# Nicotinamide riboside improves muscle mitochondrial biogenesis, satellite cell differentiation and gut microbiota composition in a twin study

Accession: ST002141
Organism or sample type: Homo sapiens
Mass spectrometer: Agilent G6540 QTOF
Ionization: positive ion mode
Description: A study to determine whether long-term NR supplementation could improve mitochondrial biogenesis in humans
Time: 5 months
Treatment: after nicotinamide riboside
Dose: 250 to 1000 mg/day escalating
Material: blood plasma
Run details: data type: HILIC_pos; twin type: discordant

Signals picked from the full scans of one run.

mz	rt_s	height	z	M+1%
640.317	27	1.4e5	1	31
338.342	27	1.4e5	1	25
584.262	27	1.1e5	-	-
392.191	27	6.5e4	1	21
299.139	27	6.3e4	1	16
622.307	27	5.1e4	1	34
228.196	27	4.3e4	1	15
226.180	27	4.1e4	-	-
312.159	27	3.9e4	1	19
281.248	27	3.9e4	1	18
575.466	27	3.5e4	1	35
279.232	27	2.4e4	1	20
714.368	27	2.3e4	1	36
244.191	27	2.2e4	-	-
299.258	27	2.1e4	1	21
436.218	27	1.3e4	-	-
581.238	27	1.1e4	1	51
583.254	27	9.7e3	-	-
464.212	27	9.4e3	-	-
561.484	27	9.1e3	-	-
269.226	27	9.0e3	-	-
177.055	27	8.4e3	-	-
591.460	27	8.3e3	-	-
557.454	27	8.0e3	1	37
386.217	27	8.0e3	-	-
303.232	27	7.8e3	-	-
728.383	27	7.2e3	-	-
450.233	27	7.0e3	-	-
694.329	27	6.4e3	-	-
208.170	27	6.4e3	-	-
888.442	27	6.1e3	-	-
223.097	27	6.0e3	-	-
405.372	27	5.5e3	-	-
430.243	27	4.9e3	-	-
596.310	27	4.6e3	1	56
574.455	27	4.6e3	-	-
401.266	27	4.1e3	-	-
896.295	27	3.5e3	-	-
352.320	27	3.3e3	-	-
870.431	27	3.2e3	-	-
283.108	27	3.1e3	-	-
397.236	27	3.1e3	-	-
630.325	27	2.8e3	-	-
149.023	27	2.4e3	-	-
451.375	27	2.3e3	-	-
623.226	27	2.3e3	-	-
568.296	28	2.4e6	1	26
286.144	28	2.5e5	1	19
320.170	28	1.0e5	1	14
577.482	28	7.1e4	1	38
816.421	28	7.0e4	1	38
595.492	28	3.3e4	1	38
521.419	28	1.6e4	1	36
593.476	28	1.4e4	1	38
424.363	28	1.2e4	1	30
380.337	28	1.0e4	1	24
297.242	28	9.9e3	1	21
573.251	28	9.2e3	-	-
619.491	28	8.4e3	-	-
295.227	28	8.3e3	1	21
556.294	28	8.3e3	-	-
617.474	28	8.0e3	1	46
336.322	28	7.4e3	1	27
639.530	28	6.6e3	-	-
198.185	28	6.3e3	-	-
641.544	28	5.5e3	1	39
551.270	28	5.4e3	-	-
475.296	28	4.8e3	-	-
99.044	28	4.7e3	-	-
523.434	28	4.6e3	-	-
635.466	28	4.6e3	-	-
633.450	28	4.1e3	1	57
519.404	28	4.1e3	1	54
303.143	28	3.9e3	-	-
378.320	28	3.7e3	-	-
313.237	28	3.5e3	-	-
493.387	28	3.2e3	-	-
277.216	28	2.8e3	-	-
609.473	28	2.8e3	-	-
589.444	28	2.6e3	-	-
503.407	28	2.5e3	-	-
363.310	28	2.4e3	-	-
637.510	28	2.4e3	-	-
183.078	28	1.3e4	-	-
415.212	28	1.2e4	-	-
468.389	28	1.1e4	-	-
324.202	28	9.6e3	1	19
512.416	28	8.9e3	1	28
315.194	28	6.7e3	-	-
469.390	28	6.2e3	-	-
698.360	28	6.0e3	1	43
158.154	28	5.6e3	-	-
496.274	28	4.9e3	-	-
556.441	28	4.9e3	-	-
628.353	28	4.4e3	-	-
539.429	28	4.0e3	-	-
540.443	28	3.9e3	1	46
302.138	28	3.4e3	-	-
417.335	28	3.0e3	-	-
314.174	28	2.6e3	-	-
387.193	29	1.3e5	1	20
431.231	29	2.1e4	1	47
200.165	29	1.5e4	-	-
471.347	29	1.5e4	1	33
109.101	29	1.0e4	-	-
329.232	29	8.2e3	-	-
315.134	29	6.9e3	-	-
127.111	29	5.8e3	-	-
760.431	29	5.7e3	-	-
636.357	29	5.5e3	-	-
804.456	29	4.4e3	-	-
457.333	29	4.1e3	-	-
331.129	29	2.8e3	-	-
629.288	29	2.2e3	-	-
207.159	30	7.9e4	-	-
224.186	30	1.4e4	1	23
431.316	30	1.3e4	1	32
131.107	30	1.1e4	-	-
338.181	30	9.7e3	1	21
321.243	30	8.9e3	-	-
512.270	30	3.5e3	-	-
447.310	30	3.5e3	-	-
448.219	30	3.3e3	-	-
752.372	30	3.0e3	-	-
514.286	30	7.9e4	1	24
182.058	30	1.9e4	-	-
655.317	30	1.6e4	1	37
165.031	30	1.1e4	-	-
762.413	30	8.2e3	1	38
406.208	30	4.7e3	-	-
436.254	30	4.5e3	-	-
380.116	30	4.0e3	-	-
578.283	30	2.3e3	-	-
266.160	31	3.8e4	1	15
249.134	31	3.8e4	-	-
536.270	31	4.1e3	-	-
322.185	31	4.1e3	-	-
708.346	31	2.3e3	-	-
566.283	31	2.2e3	-	-
251.186	31	2.2e3	-	-
473.326	31	1.2e4	1	27
547.220	31	6.5e3	-	-
301.119	31	4.2e3	-	-
666.335	31	2.6e3	1	48
433.330	31	2.5e3	-	-
410.327	32	7.1e3	-	-
357.280	32	6.5e3	-	-
240.145	32	5.9e3	-	-
277.098	32	5.9e3	-	-
223.118	32	5.2e3	-	-
318.135	32	4.8e3	-	-
452.213	32	3.8e3	-	-
211.145	32	3.6e3	-	-
111.117	32	3.1e3	-	-
284.331	32	2.9e3	-	-
796.396	32	2.9e3	1	50
898.462	32	2.2e3	1	58
840.422	32	2.2e3	-	-
195.088	33	1.8e4	1	11
396.223	33	4.9e3	1	33
582.276	33	3.7e3	-	-
307.203	33	2.9e3	-	-
475.219	33	2.4e3	-	-
193.144	33	2.4e3	-	-
1028.526	33	2.2e3	1	53
198.053	33	4.7e4	-	-
181.026	33	3.1e4	-	-
363.217	33	1.2e4	-	-
197.129	33	1.1e4	-	-
225.064	33	9.4e3	-	-
370.208	33	6.8e3	-	-
289.119	33	4.0e3	-	-
597.363	34	1.1e4	1	33
595.348	34	1.0e4	1	37
294.111	34	5.6e3	-	-
202.087	34	3.1e3	-	-
114.092	35	2.7e6	1	6
227.176	35	3.1e5	-	-
69.070	35	5.7e3	-	-
79.054	35	4.9e3	-	-
96.081	35	4.8e3	-	-
442.161	35	4.4e3	-	-
776.537	35	3.0e3	-	-
220.147	36	8.3e3	-	-
210.221	36	5.5e3	-	-
222.143	36	2.8e3	-	-
583.256	36	2.5e4	-	-
349.139	36	5.0e3	-	-
158.118	37	2.3e4	1	12
333.145	37	1.4e4	-	-
132.102	37	3.7e3	-	-
284.172	38	1.0e4	-	-
267.145	38	9.9e3	-	-
103.955	38	2.9e3	-	-
195.121	38	2.4e3	-	-
460.276	38	1.4e4	1	25
144.175	38	7.5e3	-	-
144.102	38	7.1e3	-	-
146.981	38	5.0e3	-	-
156.102	38	3.9e3	-	-
665.247	39	2.5e4	1	41
585.270	39	2.4e4	1	29
166.159	39	9.8e3	-	-
144.982	39	8.8e3	-	-
184.207	39	3.7e3	-	-
228.196	39	3.7e3	1	21
900.684	39	2.3e3	-	-
902.701	39	2.3e3	-	-
816.593	39	4.1e4	1	50
100.076	39	2.3e4	-	-
212.119	39	2.1e4	-	-
848.651	39	1.9e4	1	50
846.637	39	1.7e4	1	48
850.667	39	1.7e4	1	49
228.233	39	1.1e4	1	13
844.622	39	8.3e3	1	53
862.632	39	7.9e3	1	54
874.669	39	7.7e3	1	57
876.684	39	7.4e3	1	63
878.700	39	5.7e3	1	56
872.653	39	5.7e3	1	54
181.072	39	4.7e3	-	-
834.601	40	7.9e5	1	50
794.606	40	4.5e5	1	50
766.576	40	3.6e5	1	46
832.585	40	2.2e5	1	50
790.577	40	1.6e5	1	47
818.607	40	1.4e5	1	50
130.159	40	5.6e4	1	8
764.559	40	4.2e4	1	47
854.570	40	2.7e4	1	51
856.584	40	2.0e4	1	46
858.598	40	9.4e3	-	-
860.616	40	8.4e3	1	57
828.553	40	6.4e3	-	-
198.128	40	5.5e3	-	-
825.651	40	4.8e3	-	-
1584.171	40	3.1e3	-	-
806.569	41	3.0e6	1	49
808.582	41	1.4e6	1	41
810.599	41	1.3e6	1	46
768.588	41	2.7e5	1	45
830.569	41	5.5e4	1	54
1576.158	41	2.2e4	1	80
782.568	41	3.0e6	1	47
780.553	41	8.0e5	1	48
1564.127	41	1.2e5	1	92
1592.157	41	1.2e5	1	72
742.572	41	7.2e4	1	43
1562.112	41	3.7e4	1	94
1550.142	41	1.3e4	1	73
1524.128	41	5.3e3	1	74
428.371	41	4.3e3	-	-
784.582	42	1.6e6	1	43
786.598	42	1.3e6	1	43
1540.128	42	1.7e5	1	85
772.585	42	7.5e4	1	46
1538.112	42	4.9e4	1	91
754.537	42	3.8e4	1	47
746.576	42	2.9e4	1	62
184.073	42	2.8e4	1	5
426.357	42	1.8e4	1	28
775.600	42	8.2e3	-	-
1526.137	42	7.2e3	1	78
1556.161	42	5.8e3	1	70
125.000	42	5.1e3	-	-
1500.128	42	3.2e3	1	84
716.554	42	2.7e3	1	50
758.569	42	5.7e6	1	46
756.553	42	3.7e5	1	45
732.553	42	3.3e5	1	40
1516.130	42	3.0e5	1	88
730.538	42	1.6e5	1	41
1514.111	42	4.0e4	1	91
195.123	42	3.7e4	1	8
1490.111	42	3.7e4	1	82
400.341	42	2.1e4	1	23
1488.096	42	1.7e4	1	95
1530.146	42	9.6e3	1	77
1502.124	42	8.4e3	1	57
1513.101	42	7.1e3	-	-
212.149	42	5.8e3	-	-
185.129	43	7.1e4	1	9
706.538	43	5.6e4	1	43
704.522	43	3.2e4	1	40
398.326	43	1.1e4	-	-
1464.096	43	6.0e3	1	82
396.311	43	4.7e3	-	-
126.091	43	4.4e3	-	-
1462.083	43	3.8e3	-	-
1486.084	43	2.6e3	-	-
370.296	44	1.4e5	1	21
389.163	44	3.2e4	1	23
372.310	44	2.9e4	1	20
748.531	44	1.6e4	-	-
750.543	44	1.6e4	1	45
1342.836	44	1.5e4	1	87
678.508	44	1.5e4	1	43
358.296	44	1.3e4	1	23
392.280	44	1.1e4	1	28
151.096	44	7.2e3	-	-
394.295	44	5.5e3	-	-
1370.864	44	3.7e3	1	69
1508.108	44	3.6e3	1	77
168.123	44	3.1e3	-	-
1534.128	44	3.0e3	1	71
585.273	44	6.8e4	1	34
368.280	44	5.9e4	1	24
184.170	44	2.5e4	-	-
724.529	44	1.0e4	1	47
798.580	44	5.6e3	-	-
174.150	44	4.7e3	-	-
1366.836	44	4.1e3	1	86
128.107	44	3.6e3	-	-
800.588	44	2.7e3	1	54
172.134	44	2.6e3	-	-
356.280	45	1.2e4	1	20
114.091	45	1.0e4	-	-
414.337	45	5.7e3	-	-
726.543	45	3.9e3	1	45
136.112	45	3.5e3	-	-
142.159	45	3.3e3	-	-
722.516	45	3.1e3	1	42
797.610	45	2.9e3	-	-
344.280	45	1.1e5	1	22
764.526	45	1.5e4	1	43
366.264	45	1.4e4	1	21
424.363	45	3.1e3	-	-
796.528	45	3.1e3	-	-
342.265	46	1.2e5	1	20
774.571	46	1.8e4	1	49
138.128	46	5.4e3	-	-
124.087	46	3.7e3	-	-
740.525	47	5.6e3	1	48
330.264	47	6.8e3	1	28
438.379	47	4.7e3	-	-
125.107	47	3.0e3	-	-
340.249	48	8.6e3	1	23
663.454	48	2.6e3	1	59
338.342	49	1.2e4	-	-
284.295	49	3.0e3	-	-
716.526	49	2.6e3	1	28
316.249	50	2.3e5	1	16
153.066	50	8.6e4	1	7
328.249	50	3.6e4	1	19
140.144	50	1.8e4	1	9
386.290	50	2.8e3	1	29
468.390	50	2.7e3	-	-
496.421	50	2.2e3	-	-
146.082	50	3.3e3	-	-
174.149	51	5.3e4	1	11
144.982	51	8.7e3	-	-
136.040	51	6.0e3	-	-
338.233	51	3.6e3	1	27
314.233	52	7.4e4	1	19
284.171	52	1.7e4	1	13
267.145	52	9.6e3	1	15
183.113	52	6.6e3	-	-
190.144	52	5.4e3	-	-
146.980	52	4.5e3	-	-
482.405	52	4.2e3	-	-
198.128	52	3.6e3	-	-
172.134	52	2.5e3	-	-
633.256	52	2.5e3	1	46
302.232	52	1.8e4	-	-
138.091	52	2.3e3	-	-
116.070	53	5.3e3	-	-
124.112	53	4.0e3	-	-
310.311	53	3.9e3	-	-
158.154	53	3.5e3	-	-
184.170	53	9.6e4	1	13
601.266	53	5.2e3	1	36
350.326	53	2.3e3	-	-
312.217	54	1.7e4	1	19
160.097	54	3.0e3	-	-
442.353	54	2.9e3	1	40
121.051	55	8.2e3	1	9
156.139	55	6.3e3	-	-
811.669	55	6.0e4	1	49
813.683	55	2.9e4	1	44
448.306	55	5.9e3	1	32
300.214	55	5.7e3	-	-
129.103	55	3.0e3	-	-
805.621	55	2.7e3	-	-
809.653	56	1.1e4	1	54
922.010	56	3.8e3	-	-
358.259	56	3.8e3	1	20
797.652	56	3.6e3	1	61
512.415	56	2.2e3	-	-
288.218	56	1.2e5	1	15
310.202	56	3.6e4	1	19
785.653	56	2.6e4	1	53
799.668	56	6.8e3	1	54
807.631	56	3.5e3	-	-
414.321	56	2.5e3	1	43
371.326	56	2.2e3	-	-
150.058	57	1.5e4	1	8
783.635	57	6.1e3	1	61
86.060	57	5.5e3	-	-
190.144	57	5.1e3	-	-
